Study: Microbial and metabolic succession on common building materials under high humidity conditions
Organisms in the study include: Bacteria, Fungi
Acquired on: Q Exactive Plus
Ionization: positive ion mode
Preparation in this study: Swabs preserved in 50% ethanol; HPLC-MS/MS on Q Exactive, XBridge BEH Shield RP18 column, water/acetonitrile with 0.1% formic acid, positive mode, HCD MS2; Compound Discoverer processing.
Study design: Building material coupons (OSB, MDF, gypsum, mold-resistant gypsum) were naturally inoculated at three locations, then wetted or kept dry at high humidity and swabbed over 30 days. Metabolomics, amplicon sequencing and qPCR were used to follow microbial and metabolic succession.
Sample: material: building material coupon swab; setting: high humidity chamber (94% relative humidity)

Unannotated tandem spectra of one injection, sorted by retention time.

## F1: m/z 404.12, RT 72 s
  113.873	3
  149.047	100
  150.047	32
  151.026	55
  151.044	15
  152.027	16
  153.023	11
  166.073	3
  167.058	18
  169.036	4
  216.010	3
  239.107	3
  253.074	3
  310.679	3
  339.139	3
  360.241	28
  361.244	32
  362.242	11

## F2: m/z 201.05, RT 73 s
  51.941	3
  53.014	3
  53.902	3
  57.071	5
  67.056	5
  69.072	6
  72.880	5
  74.062	4
  80.051	18
  81.071	3
  88.077	4
  89.977	4
  93.059	5
  97.873	3
  106.982	3
  108.046	100
  109.089	4
  114.950	4
  118.938	4
  131.063	4
  156.083	6
  159.947	4
  168.104	17
  169.099	6
  175.034	29
  184.077	4

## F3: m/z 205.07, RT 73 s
  57.071	19
  64.940	2
  65.040	4
  85.030	16
  89.977	4
  93.071	3
  112.965	3
  121.030	12
  121.041	2
  149.025	100
  193.106	3
  193.124	3

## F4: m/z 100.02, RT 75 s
  53.040	4
  55.056	65
  57.071	2
  58.067	42
  59.051	4
  69.035	30
  71.051	5
  72.053	2
  72.880	3
  79.056	5
  81.072	22
  83.051	4
  83.087	100

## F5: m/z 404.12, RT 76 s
  72.879	5
  74.048	3
  149.047	100
  150.047	23
  151.026	46
  151.044	9
  152.026	17
  167.058	7
  298.145	6
  360.243	47
  361.242	31
  362.242	9

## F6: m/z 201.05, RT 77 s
  55.055	3
  57.071	5
  66.000	3
  67.056	3
  69.071	5
  72.882	3
  73.917	3
  74.062	3
  80.051	24
  81.071	3
  88.077	5
  89.978	3
  95.087	4
  96.939	4
  102.093	4
  108.046	100
  114.949	5
  129.072	3
  137.966	6
  156.083	7
  168.104	7
  175.035	24
  184.078	5
  191.910	3

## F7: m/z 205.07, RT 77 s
  56.966	5
  57.071	18
  72.880	3
  85.030	16
  93.071	4
  113.872	4
  117.117	3
  121.030	12
  149.025	100
  193.052	3

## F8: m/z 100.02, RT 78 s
  53.040	5
  55.056	90
  56.966	5
  58.030	5
  58.067	43
  59.051	7
  69.035	29
  71.051	6
  79.056	6
  81.071	25
  82.075	3
  83.051	14
  83.087	100

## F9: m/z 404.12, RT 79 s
  63.902	6
  72.880	8
  149.047	100
  150.047	56
  150.843	8
  151.026	63
  151.044	10
  152.026	9
  167.058	9
  360.244	14
  361.244	49

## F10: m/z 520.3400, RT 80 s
  56.966	27
  57.071	13
  73.049	60
  75.028	100
  80.973	6
  86.098	8
  89.061	6
  91.059	7
  93.038	15
  104.109	13
  113.870	10
  149.047	62
  150.047	8
  151.026	10
  175.012	12
  184.076	11
  209.014	10
  223.066	14
  225.046	35
  225.066	8
  226.045	11
  241.096	8
  328.270	11
  455.484	10

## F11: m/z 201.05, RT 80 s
  51.941	3
  55.056	5
  56.966	79
  57.071	13
  67.056	17
  69.071	4
  71.087	4
  74.062	5
  75.027	6
  80.051	22
  81.071	15
  84.961	14
  88.077	5
  93.059	3
  95.087	15
  98.977	3
  108.046	100
  109.103	6
  112.993	3
  127.958	3
  131.004	34
  137.966	6
  149.014	6
  156.083	4
  165.980	3
  168.104	6
  169.098	4
  175.035	24

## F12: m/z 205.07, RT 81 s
  56.966	100
  57.071	20
  65.040	5
  67.056	21
  69.071	5
  72.881	4
  73.096	3
  81.071	15
  84.962	12
  85.030	8
  93.072	3
  95.087	14
  97.103	3
  98.977	6
  109.102	4
  113.965	4
  121.030	4
  131.003	37
  134.103	3
  149.014	12
  149.025	51

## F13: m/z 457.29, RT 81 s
  56.966	92
  61.903	5
  75.028	100
  84.961	23
  84.998	7
  89.043	10
  89.973	5
  91.056	7
  93.038	12
  98.977	5
  131.089	6
  158.930	7
  163.063	9
  206.174	7
  214.920	7
  240.165	6
  260.012	11
  276.042	6
  293.250	6
  295.197	61
  313.208	33
  328.270	11
  352.273	7
  369.231	6
  415.240	10
  455.494	8

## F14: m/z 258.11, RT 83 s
  56.966	17
  57.071	8
  84.961	100
  89.061	2
  95.087	5
  194.897	3
  196.892	2
  198.942	2
  217.077	12

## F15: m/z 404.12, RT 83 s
  57.071	3
  75.028	15
  105.984	2
  119.106	2
  124.157	2
  133.016	3
  149.047	100
  150.047	32
  151.026	57
  151.043	19
  152.026	19
  153.023	10
  167.058	12
  168.060	3
  169.037	4
  227.089	2
  243.756	2
  316.792	3
  360.241	33
  361.243	40
  362.241	19
  372.097	3

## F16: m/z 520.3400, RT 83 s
  56.966	42
  57.071	8
  73.049	32
  75.028	100
  84.961	14
  93.038	20
  117.074	7
  130.986	11
  132.965	6
  149.047	46
  151.026	17
  157.002	5
  158.930	7
  175.012	21
  184.075	7
  186.925	5
  193.024	6
  209.014	5
  214.920	24
  223.066	6
  225.045	16
  281.056	7
  295.199	19
  313.210	6
  328.269	13
  337.214	5
  360.244	6
  368.198	5

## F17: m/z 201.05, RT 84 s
  56.966	100
  57.071	16
  67.056	17
  69.072	8
  71.087	8
  75.027	6
  80.051	16
  81.072	17
  83.087	7
  84.961	16
  85.103	2
  88.077	4
  93.059	5
  95.087	21
  96.939	2
  98.977	9
  100.993	6
  108.046	69
  109.103	9
  112.993	11
  114.950	4
  123.119	2
  131.003	65
  137.966	5
  149.014	25
  156.082	5
  159.948	2
  175.035	9

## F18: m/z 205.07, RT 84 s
  55.901	5
  56.966	100
  57.071	14
  67.056	8
  84.961	10
  89.977	7
  95.087	18
  98.977	14
  131.003	62
  149.015	8
  149.026	20
  160.825	8

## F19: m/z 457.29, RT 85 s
  56.966	100
  72.882	4
  73.048	4
  75.028	91
  84.961	30
  89.043	5
  93.038	14
  117.075	8
  130.935	4
  131.004	5
  131.091	5
  149.047	6
  151.026	4
  158.930	14
  214.921	7
  225.046	6
  258.032	5
  260.011	5
  276.043	6
  295.197	96
  296.200	16
  304.235	4
  313.207	45
  314.211	5
  369.239	4
  415.240	18
  416.241	4
  425.156	7

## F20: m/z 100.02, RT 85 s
  55.056	23
  56.966	100
  58.067	19
  59.051	3
  59.932	2
  60.959	4
  69.035	10
  70.982	7
  79.056	3
  81.071	10
  83.051	5
  83.087	26

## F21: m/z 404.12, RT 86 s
  72.881	3
  73.049	3
  75.028	5
  149.047	100
  150.046	28
  151.026	63
  151.043	16
  152.026	19
  153.023	12
  167.058	16
  168.059	2
  169.037	9
  179.162	2
  247.991	2
  272.082	2
  360.242	25
  361.242	33
  362.242	12
  372.104	3
  386.845	3

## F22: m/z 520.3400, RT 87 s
  56.966	55
  57.071	7
  73.049	35
  75.028	100
  84.961	10
  86.098	6
  89.061	5
  93.038	8
  104.109	5
  113.877	8
  117.075	7
  148.996	5
  149.047	46
  151.026	18
  157.001	7
  158.930	10
  175.012	24
  193.023	7
  206.984	6
  209.015	8
  214.920	11
  223.067	7
  225.046	9
  281.055	7
  295.197	10
  328.269	10
  356.095	7
  455.515	10

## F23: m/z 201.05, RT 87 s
  56.966	51
  57.071	11
  67.056	3
  69.072	4
  71.087	3
  72.882	3
  75.028	3
  80.051	17
  81.072	4
  84.961	7
  88.078	3
  89.977	2
  93.059	4
  95.087	10
  98.977	4
  105.956	2
  108.046	100
  109.104	3
  112.993	3
  131.003	30
  137.966	3
  149.015	5
  156.083	4
  175.035	5
  184.079	4

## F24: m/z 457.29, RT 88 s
  56.966	79
  72.882	5
  75.028	100
  84.961	24
  89.043	9
  89.977	5
  93.038	16
  117.075	6
  121.067	4
  131.004	5
  131.091	4
  147.035	6
  149.047	18
  158.930	8
  163.063	8
  258.030	5
  260.011	5
  295.197	76
  296.201	8
  304.236	6
  313.208	26
  314.211	7
  328.272	5
  369.231	6
  399.078	4
  415.241	6
  425.156	5
  455.514	6

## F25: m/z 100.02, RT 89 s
  55.056	39
  56.966	100
  57.936	2
  58.067	20
  58.962	3
  59.051	3
  60.959	4
  69.035	17
  70.982	4
  71.051	4
  72.879	2
  79.056	3
  80.874	3
  80.879	2
  81.072	18
  82.075	2
  83.051	8
  83.087	37
  86.995	2

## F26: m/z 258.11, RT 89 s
  56.966	17
  57.071	11
  69.072	3
  71.087	3
  75.028	3
  76.041	4
  81.072	4
  84.961	100
  85.103	2
  95.087	2
  102.972	2
  160.097	2
  216.953	3
  217.077	10
  229.005	2
  240.884	2

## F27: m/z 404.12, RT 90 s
  73.048	2
  75.027	4
  113.878	2
  133.015	3
  149.047	100
  150.047	31
  151.026	65
  151.043	14
  152.026	17
  153.023	10
  167.058	13
  168.057	2
  169.037	11
  169.054	3
  360.242	32
  361.243	32
  362.241	15
  372.102	9
  374.368	2
  386.778	2

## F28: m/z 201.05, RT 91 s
  55.056	3
  56.966	64
  57.071	12
  67.056	12
  69.071	6
  71.087	3
  75.028	3
  80.051	23
  81.071	12
  83.087	4
  84.961	18
  88.077	8
  93.059	10
  95.087	16
  98.977	6
  102.093	3
  108.046	100
  109.103	3
  112.993	8
  117.041	3
  131.003	34
  137.966	6
  145.036	3
  149.014	14
  156.083	6
  168.104	3
  175.034	19
  184.078	3

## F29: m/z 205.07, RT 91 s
  56.966	100
  57.071	11
  67.056	6
  69.071	6
  72.878	5
  76.088	4
  81.031	5
  81.071	12
  84.961	11
  85.015	7
  85.030	43
  86.016	8
  87.013	10
  89.975	7
  95.087	9
  98.977	8
  121.031	7
  131.003	35
  142.048	6
  149.015	8
  149.025	44
  167.044	5
  187.084	6
  188.906	6

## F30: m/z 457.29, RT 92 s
  56.966	81
  57.071	6
  59.033	5
  75.028	100
  81.021	6
  84.962	12
  89.043	12
  93.038	9
  107.054	11
  113.875	8
  130.935	6
  131.090	11
  138.966	5
  148.116	6
  149.047	9
  163.063	6
  224.867	7
  295.197	50

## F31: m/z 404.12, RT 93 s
  63.023	3
  75.028	5
  81.044	3
  113.872	3
  149.047	100
  150.047	26
  151.026	59
  151.044	15
  152.026	17
  153.023	4
  167.058	5
  169.037	7
  204.894	4
  360.240	38
  361.243	36
  362.240	5

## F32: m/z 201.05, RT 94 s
  56.966	67
  57.071	14
  81.881	10
  84.961	17
  108.046	100
  131.003	20
  145.037	17

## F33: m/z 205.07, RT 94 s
  56.966	29
  57.071	6
  60.082	14
  67.056	5
  81.072	4
  84.961	8
  85.030	100
  86.016	14
  86.033	7
  87.013	22
  95.087	4
  98.978	3
  103.026	7
  104.026	8
  105.023	12
  121.030	3
  130.043	6
  131.003	8
  131.020	9
  131.039	8
  133.055	4
  149.014	3
  149.025	20
  176.085	11
  177.081	17
  187.083	7

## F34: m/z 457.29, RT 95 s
  56.966	64
  57.071	7
  60.036	4
  72.880	9
  73.049	7
  74.977	5
  75.028	100
  81.041	8
  84.961	28
  89.043	14
  89.973	7
  93.038	10
  94.905	5
  149.048	11
  158.930	14
  162.192	6
  212.178	6
  214.920	7
  295.197	36
  313.208	7
  328.270	8
  334.784	7
  455.505	8

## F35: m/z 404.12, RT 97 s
  64.889	2
  75.028	5
  89.975	3
  100.048	2
  113.878	3
  149.047	100
  150.047	32
  151.026	65
  151.044	12
  152.026	19
  153.023	5
  166.073	3
  167.058	6
  169.037	4
  169.053	2
  170.038	3
  214.919	2
  360.242	33
  361.242	31
  362.244	6
  372.105	3

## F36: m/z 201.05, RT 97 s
  56.966	84
  57.071	18
  68.984	10
  70.985	10
  81.072	12
  84.961	51
  86.995	10
  88.077	10
  97.015	10
  99.031	11
  108.046	100
  108.092	11
  113.870	13
  116.989	11
  117.041	18
  127.026	25
  131.004	18
  145.036	51
  172.981	11
  175.035	25

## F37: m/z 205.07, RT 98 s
  56.966	21
  60.082	14
  81.072	2
  84.961	7
  85.030	100
  86.016	10
  86.034	6
  87.013	17
  103.026	2
  104.027	2
  105.023	6
  130.043	4
  131.003	4
  131.021	4
  131.039	4
  133.055	2
  149.025	7
  176.085	5
  177.081	11
  187.084	4

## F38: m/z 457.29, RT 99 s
  56.966	50
  57.071	7
  57.990	5
  72.880	6
  73.048	10
  75.028	100
  84.961	44
  84.998	5
  89.975	7
  93.038	27
  94.082	5
  107.054	9
  131.091	8
  149.047	8
  158.930	12
  159.190	6
  186.925	10
  214.920	13
  260.012	6
  295.198	14
  411.215	12
  415.247	8
  425.158	9
  455.501	8

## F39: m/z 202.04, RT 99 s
  56.966	20
  57.071	2
  67.004	5
  67.056	3
  68.984	5
  72.878	2
  75.028	4
  80.051	3
  84.961	20
  85.015	100
  95.087	2
  99.030	3
  103.026	31
  108.046	13
  113.876	3
  117.041	2
  129.041	28
  131.003	3
  131.057	18
  145.036	9
  147.053	4
  149.016	2
  157.073	13
  157.959	2
  175.035	15
  175.084	55

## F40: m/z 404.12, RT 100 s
  57.071	2
  72.881	2
  75.028	3
  84.961	3
  113.874	2
  149.047	100
  150.047	32
  151.026	60
  151.043	13
  152.026	16
  153.023	8
  167.058	10
  168.059	3
  169.037	7
  325.262	3
  360.241	37
  361.242	28
  362.242	9
  372.102	3

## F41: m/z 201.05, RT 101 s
  55.055	7
  56.966	100
  57.071	8
  67.056	7
  68.984	13
  69.071	6
  75.028	6
  80.051	11
  81.072	6
  84.962	49
  84.993	5
  86.994	13
  88.077	8
  97.015	6
  98.978	7
  99.031	12
  102.093	6
  104.045	6
  108.046	89
  117.041	9
  127.008	6
  127.026	9
  131.003	10
  135.002	7
  139.991	6
  145.037	34
  169.038	5
  175.035	25

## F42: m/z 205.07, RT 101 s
  50.976	2
  51.044	2
  56.966	8
  60.082	14
  81.071	3
  84.961	4
  85.030	100
  86.016	4
  86.034	4
  87.013	7
  89.976	4
  113.876	4
  128.023	3
  145.052	5

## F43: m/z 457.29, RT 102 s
  56.966	55
  68.016	4
  73.049	7
  75.028	100
  84.961	40
  89.043	8
  89.976	5
  93.038	10
  97.948	5
  104.013	4
  117.075	5
  158.930	29
  158.942	5
  186.925	10
  214.921	32
  258.034	8
  295.198	12
  455.521	6

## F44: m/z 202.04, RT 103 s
  56.966	31
  67.004	5
  67.056	3
  68.984	4
  72.881	5
  75.028	5
  80.051	5
  84.961	28
  85.015	100
  86.994	5
  89.979	4
  100.077	6
  103.026	26
  108.046	38
  109.103	4
  117.041	4
  127.026	3
  129.042	34
  131.003	4
  131.057	15
  157.073	13
  167.821	3
  168.946	3
  175.035	8
  175.084	73

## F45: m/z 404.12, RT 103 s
  69.074	3
  73.049	3
  75.028	7
  82.073	3
  84.961	4
  113.874	3
  113.881	3
  149.047	100
  150.046	25
  151.026	52
  151.044	17
  152.026	13
  153.024	13
  167.057	7
  168.059	3
  169.037	6
  214.920	4
  221.146	3
  325.710	3
  327.839	3
  329.084	4
  360.241	30
  361.242	28
  362.238	7
  377.931	3

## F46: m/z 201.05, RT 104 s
  56.966	37
  57.071	4
  68.983	4
  80.051	16
  81.071	4
  84.961	18
  86.995	3
  99.031	4
  108.046	100
  127.026	4
  131.003	4
  175.035	6

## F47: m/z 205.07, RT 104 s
  56.966	6
  60.082	11
  84.961	3
  85.030	100
  86.033	5
  87.013	5
  205.073	2

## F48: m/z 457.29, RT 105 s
  52.901	5
  56.072	5
  56.966	59
  60.892	5
  68.965	6
  73.049	9
  75.028	100
  80.887	7
  84.961	43
  89.976	5
  93.038	11
  117.075	9
  122.927	10
  158.930	28
  186.926	8
  214.921	35
  295.198	12
  313.208	10
  320.875	7
  385.213	7
  425.156	10
  455.492	11

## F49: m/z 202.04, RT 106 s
  56.966	22
  64.897	3
  71.960	4
  72.880	4
  80.051	17
  84.961	8
  85.015	47
  89.974	5
  103.026	7
  108.046	100
  109.050	7
  111.983	4
  129.041	10
  131.058	4
  157.073	6
  175.035	6
  175.084	23

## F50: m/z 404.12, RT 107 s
  56.966	3
  57.071	2
  73.048	3
  75.028	7
  84.961	4
  90.978	5
  149.047	100
  150.046	27
  151.026	44
  151.044	15
  152.026	12
  153.022	7
  158.929	4
  166.073	2
  167.057	12
  168.057	4
  169.037	8
  175.062	2
  214.920	7
  325.262	4
  329.083	3
  343.274	2
  344.106	2
  360.241	31
  361.243	30
  362.240	13
  372.101	8

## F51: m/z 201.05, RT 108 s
  56.966	6
  80.051	22
  84.961	3
  88.077	3
  93.059	11
  108.046	100
  156.083	6
  175.035	2
  184.078	3
